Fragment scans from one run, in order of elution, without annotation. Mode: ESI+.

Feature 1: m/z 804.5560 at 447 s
69.0376:3 86.0665:5 123.0939:3 132.0758:3 146.9580:96 147.9652:6 164.9704:5 176.0419:4 184.9587:5 204.0406:3 465.2318:12 502.3230:7 503.3293:3 524.3237:5 599.4973:26 600.5055:8 601.5073:3 621.4857:100 622.4914:40 623.4881:8 624.4966:5 745.4816:69 746.4866:25 747.4901:8 801.5910:7 802.5475:3 802.6034:4 804.5569:83

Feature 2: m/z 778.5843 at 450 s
184.0533:100 185.0553:3 778.5826:34

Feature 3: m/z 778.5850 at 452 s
184.0533:54 185.0571:2 778.5844:100

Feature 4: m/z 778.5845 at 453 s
86.0667:1 124.9754:1 184.0534:27 185.0562:1 778.5840:100

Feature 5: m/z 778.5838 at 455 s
184.0531:100 185.0565:3 778.5847:36

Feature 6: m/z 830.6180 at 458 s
132.0746:2 179.0445:2 218.0576:3 309.1550:2 347.2226:2 400.7216:2 827.5740:2 830.6154:100

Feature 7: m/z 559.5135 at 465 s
80.9166:4 123.0138:5 184.8696:5 184.9572:4 192.9872:5 202.0290:3 267.2525:3 282.2683:5 556.4831:5 557.3002:3 557.4405:9 559.5116:100

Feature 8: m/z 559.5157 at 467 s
162.0245:3 176.0405:4 184.9596:4 193.0630:4 264.2545:8 295.1398:3 300.2745:6 557.4359:8 559.5136:100

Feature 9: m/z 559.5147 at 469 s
133.9943:3 176.0421:9 184.8678:3 184.9576:7 218.0597:3 241.0243:3 377.1837:3 557.3674:3 557.4368:15 557.4918:4 559.5153:100

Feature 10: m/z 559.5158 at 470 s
123.0169:4 137.0722:3 146.8893:3 181.0664:4 184.9600:3 192.9837:4 483.2449:3 557.3553:4 557.4384:8 557.4874:6 559.5142:100

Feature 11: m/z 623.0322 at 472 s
125.9667:6 176.0450:4 184.9613:4 242.9215:5 292.9100:4 311.9350:7 331.9398:5 349.9516:6 351.9498:4 353.9381:5 354.9326:5 393.9611:18 395.9537:4 413.9669:12 415.9680:13 455.9809:17 457.9739:7 475.9901:22 477.9859:23 478.9805:7 540.0058:86 558.0145:39 559.0264:5 620.4330:5 621.3967:5 623.0315:100

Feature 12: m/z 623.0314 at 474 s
123.9677:4 162.0279:5 176.0485:6 184.9574:7 206.9514:4 289.9347:6 329.9491:4 341.1994:5 351.9488:8 353.9384:5 373.9573:4 393.9659:11 395.9552:6 413.9702:11 414.9656:5 415.9727:6 455.9838:8 475.9904:19 477.9844:25 540.0018:82 541.0032:11 558.0142:32 620.4084:4 621.4113:5 623.0303:100

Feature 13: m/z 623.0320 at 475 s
174.9740:5 176.0483:5 184.9588:7 269.9254:7 289.9358:6 290.9245:5 331.9403:9 333.9375:5 351.9481:4 353.9433:5 373.9505:4 391.9691:4 393.9704:11 413.9669:10 415.9648:5 455.9766:10 457.9795:5 475.9880:10 476.9900:4 477.9857:25 478.9868:6 540.0056:92 541.0109:11 558.0140:29 602.0174:4 620.4039:5 620.4442:5 623.0335:100

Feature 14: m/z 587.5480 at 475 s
133.9935:2 176.0073:3 181.0611:2 184.9612:2 191.0173:2 192.9883:2 200.9567:2 295.1334:2 585.2783:3 585.3591:2 585.4879:2 587.5478:100

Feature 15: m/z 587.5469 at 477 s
80.9185:5 132.0781:2 133.0612:3 133.9930:3 176.0055:2 176.0457:3 184.9618:5 204.0455:3 237.0950:3 251.1058:2 253.9928:2 267.1065:2 291.2230:2 459.3282:3 519.2585:2 531.4904:2 585.5007:5 587.5466:100

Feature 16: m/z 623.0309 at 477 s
125.9662:7 184.9581:4 192.9904:7 289.9320:7 291.9296:4 325.1127:4 331.9450:9 351.9505:5 353.9546:5 373.9523:6 393.9628:18 413.9731:6 415.9665:10 455.9807:17 475.9890:11 477.9848:36 478.9705:6 540.0041:78 541.0130:7 558.0154:26 602.0164:6 620.4325:5 620.4763:4 623.0320:100

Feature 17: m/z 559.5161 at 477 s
162.0240:3 176.0453:5 184.8697:4 184.9593:6 218.0586:4 365.0897:3 557.4365:8 559.5139:100

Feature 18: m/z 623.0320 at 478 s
153.0352:4 162.0293:7 176.0450:14 184.9571:5 212.8985:5 218.0585:5 289.9322:11 331.9428:10 333.9400:6 349.9601:7 351.9489:7 353.9520:5 393.9658:26 413.9702:9 415.9678:12 455.9790:22 457.9772:7 475.9898:21 476.9950:6 477.9858:34 540.0024:100 541.0046:13 558.0107:29 559.0167:6 619.4434:5 620.4116:6 621.4266:8 623.0316:97

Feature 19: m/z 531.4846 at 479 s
119.0594:3 158.9429:3 162.0283:2 163.0411:3 176.0434:6 184.9591:7 209.0562:2 242.9215:2 339.1732:3 529.3624:4 529.4045:5 531.4851:100

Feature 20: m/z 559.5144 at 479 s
90.9457:4 161.9987:2 172.0138:2 176.0502:3 181.0680:3 184.9665:5 193.0272:3 195.0789:4 204.0411:4 323.1324:3 341.1970:3 449.2737:3 503.2399:3 557.4336:12 559.5150:100

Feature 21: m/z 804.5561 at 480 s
146.9587:100 176.0516:9 465.2356:10 599.5025:35 600.5007:9 621.4877:99 622.4881:58 623.4936:12 624.4861:5 739.4258:5 745.4819:81 746.4875:56 747.4821:9 763.4255:12 802.5521:8 804.5586:94

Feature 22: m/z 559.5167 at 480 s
177.0902:3 179.0069:3 181.0648:3 184.9601:8 192.9891:3 242.9223:3 346.9641:3 557.4398:8 559.5162:100

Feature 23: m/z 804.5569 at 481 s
86.0661:21 146.9579:91 146.9859:6 147.9669:6 176.0070:11 184.9590:6 263.2158:5 465.2242:8 469.9374:5 578.5115:6 599.4998:30 600.5113:23 621.4858:100 622.4864:55 624.5006:6 745.4773:50 746.4797:33 747.4951:10 748.5010:5 763.4525:6 802.6055:6 804.5526:91

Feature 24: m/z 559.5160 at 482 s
107.9413:3 158.9440:2 162.9737:2 184.9565:3 195.0806:2 269.9438:2 284.2780:3 539.5211:2 557.4418:8 557.4877:4 559.5133:100

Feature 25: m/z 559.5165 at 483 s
109.0714:3 138.8942:2 176.0433:6 184.9591:8 210.0291:3 266.2628:3 272.2520:2 284.2821:4 310.1633:2 538.5212:5 539.5233:4 557.4423:8 557.4968:3 559.5151:100

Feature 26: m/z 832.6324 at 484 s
162.0290:1 176.0432:1 437.1733:1 496.3172:1 832.6326:100

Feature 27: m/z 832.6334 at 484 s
276.2589:2 346.9592:1 524.3111:1 832.6321:100

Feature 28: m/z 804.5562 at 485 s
86.0663:26 123.0160:8 123.0551:9 146.9589:95 164.9699:10 176.0438:6 205.0492:6 263.2221:6 276.2547:15 367.2048:6 465.2320:12 502.3369:8 525.3209:6 533.9800:6 599.5047:41 600.5065:14 619.4629:8 621.4816:87 622.4865:47 623.4964:14 717.4466:6 745.4827:60 746.4794:28 747.4932:6 765.4592:8 801.6107:8 804.5571:100

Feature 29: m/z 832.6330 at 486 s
176.0463:2 184.9660:2 276.2552:6 277.2549:2 638.5891:3 717.4576:2 829.5510:2 830.5338:2 832.6349:100

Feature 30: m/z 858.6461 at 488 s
176.0461:5 804.5558:3 805.5654:3 858.6511:100

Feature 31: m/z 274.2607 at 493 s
70.0329:14 102.0658:11 106.0581:12 184.9613:5 191.0669:9 203.0668:5 217.0832:5 218.0942:6 230.1226:8 254.2307:5 256.2481:21 274.2599:100

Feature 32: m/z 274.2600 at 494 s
88.0462:11 106.0581:14 212.2229:5 230.1262:8 231.1268:6 254.2376:11 256.2475:23 274.2610:100

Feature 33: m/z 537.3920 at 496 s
90.9480:2 133.9948:7 162.0309:4 174.9783:3 176.0434:10 184.8695:3 184.9595:11 193.0658:3 282.2679:19 284.2840:4 299.2920:4 318.7800:3 323.1783:3 341.1940:7 369.1961:3 499.2728:3 535.2556:3 535.3101:3 537.3931:100

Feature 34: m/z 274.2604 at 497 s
88.0455:13 117.0434:9 184.9596:13 203.0721:5 218.0581:6 230.2301:5 233.1165:6 256.2485:16 274.2603:100

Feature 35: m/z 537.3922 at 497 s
80.9182:3 176.0055:5 176.0434:8 177.0452:2 179.0482:2 184.8731:2 184.9594:9 255.1012:2 256.2479:3 281.2850:3 282.2640:9 283.2686:3 299.2956:5 309.1153:3 321.1538:2 344.0990:2 408.7794:2 499.2817:2 535.2963:2 535.3330:4 535.4950:2 537.3928:100

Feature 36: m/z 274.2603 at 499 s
88.0475:11 106.0591:10 124.0626:6 142.0963:6 159.0958:6 184.9577:12 204.0796:5 230.2282:10 233.1113:5 256.2486:22 274.2597:100

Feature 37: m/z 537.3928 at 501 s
86.0669:1 133.9923:1 146.9783:1 162.0308:1 176.0087:1 176.0434:2 184.9599:4 193.0614:1 241.0214:1 253.0229:1 256.2490:1 261.1312:2 282.2657:8 283.2489:2 341.1937:1 408.7791:1 499.2780:1 535.2841:2 535.3223:3 537.3926:100

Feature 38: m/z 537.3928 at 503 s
133.9943:5 162.0275:8 176.0466:6 181.0592:4 184.8684:4 184.9649:15 221.0594:4 235.1114:4 281.2826:9 282.2682:19 283.2507:7 283.2701:6 293.1635:4 311.2790:5 471.7992:4 535.2097:4 535.3329:6 537.3932:100

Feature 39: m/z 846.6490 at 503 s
162.0264:3 315.0058:1 537.3914:1 844.4661:2 846.6491:100

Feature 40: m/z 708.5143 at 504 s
176.0456:10 210.0295:2 216.9048:2 226.9432:2 377.9608:2 383.1279:2 396.1582:2 437.1895:3 439.1973:10 495.2624:59 496.2693:23 551.3257:91 552.3342:33 553.3271:5 607.3922:100 608.3950:43 609.3945:9 663.4562:66 664.4599:37 665.4632:9 666.4631:2 705.5532:4 706.5187:2

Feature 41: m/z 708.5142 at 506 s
439.1983:15 440.2045:2 495.2645:81 496.2666:27 497.2688:4 551.3275:100 552.3323:34 553.3401:7 607.3921:90 608.3952:36 609.3978:9 663.4550:74 664.4600:32 665.4585:8

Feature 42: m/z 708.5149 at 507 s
176.0453:2 439.1972:14 440.2012:5 495.2629:77 496.2645:24 497.2690:5 551.3273:100 552.3303:40 553.3328:9 607.3895:92 608.3918:49 609.3947:7 663.4546:81 664.4588:44 665.4621:12 705.5016:3 708.5151:3

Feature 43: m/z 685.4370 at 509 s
683.4381:2 685.4365:100

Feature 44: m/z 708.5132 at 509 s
383.1321:2 439.1956:13 440.1995:4 495.2622:79 496.2649:30 497.2684:4 551.3260:100 552.3291:44 553.3317:8 607.3906:99 608.3933:42 609.3986:9 663.4534:81 664.4569:41 665.4586:8

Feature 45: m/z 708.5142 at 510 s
383.1351:3 439.2002:18 440.2004:4 495.2631:98 496.2656:32 497.2671:5 551.3281:100 552.3286:36 553.3353:7 607.3903:91 608.3940:43 609.3954:9 663.4551:71 664.4578:35 665.4606:6

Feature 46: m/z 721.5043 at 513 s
120.9406:10 134.9747:4 135.0936:4 176.0449:4 184.9578:4 263.2201:4 461.1960:4 462.2079:3 495.2632:14 496.2628:6 551.3281:16 598.4874:4 599.5033:13 601.5204:10 602.5215:5 607.3843:10 608.3896:8 620.4817:4 621.4805:14 622.4915:4 623.5002:11 624.5062:8 663.4515:14 664.4623:6 685.4374:100 686.4427:16 718.4521:22 719.4619:15

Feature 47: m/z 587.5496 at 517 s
133.9937:4 134.9807:2 162.0288:5 176.0464:6 179.0492:2 181.0576:3 182.9409:2 184.9599:5 192.9946:2 197.0577:2 362.9180:2 459.3188:5 585.5497:2 587.5468:100

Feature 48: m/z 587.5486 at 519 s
162.0303:4 172.9990:3 176.0443:14 184.9590:6 244.9186:2 281.2773:3 282.2870:2 283.2655:3 341.2037:3 585.3439:3 585.3885:4 585.4636:3 585.5208:3 587.5496:100

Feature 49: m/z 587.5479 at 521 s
132.9626:3 133.9949:3 158.9482:2 162.0300:3 176.0096:3 176.0451:10 177.0908:3 184.9582:6 245.0658:3 282.2737:7 283.2743:9 459.3162:5 519.2499:4 585.4698:3 585.5377:5 587.5453:100

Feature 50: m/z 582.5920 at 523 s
176.0465:3 184.9617:3 281.2812:26 282.2669:100 283.2682:20 284.2732:2 299.2932:47 300.2953:10 301.2977:2 537.5325:18 538.5385:9

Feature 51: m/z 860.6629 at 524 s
133.9932:1 176.0457:2 184.9615:2 192.9903:1 242.9214:1 244.9216:1 329.1472:1 559.5157:3 560.5027:1 621.4830:1 804.5626:1 805.5567:2 857.5859:1 860.6653:100

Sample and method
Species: Butyriboletus autumniregius
MS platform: impact HD
Material: mushroom fruiting body tissue
Extract: methanol
Setting: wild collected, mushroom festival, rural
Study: Mount Pisgah Mushrooms 2019 Samples
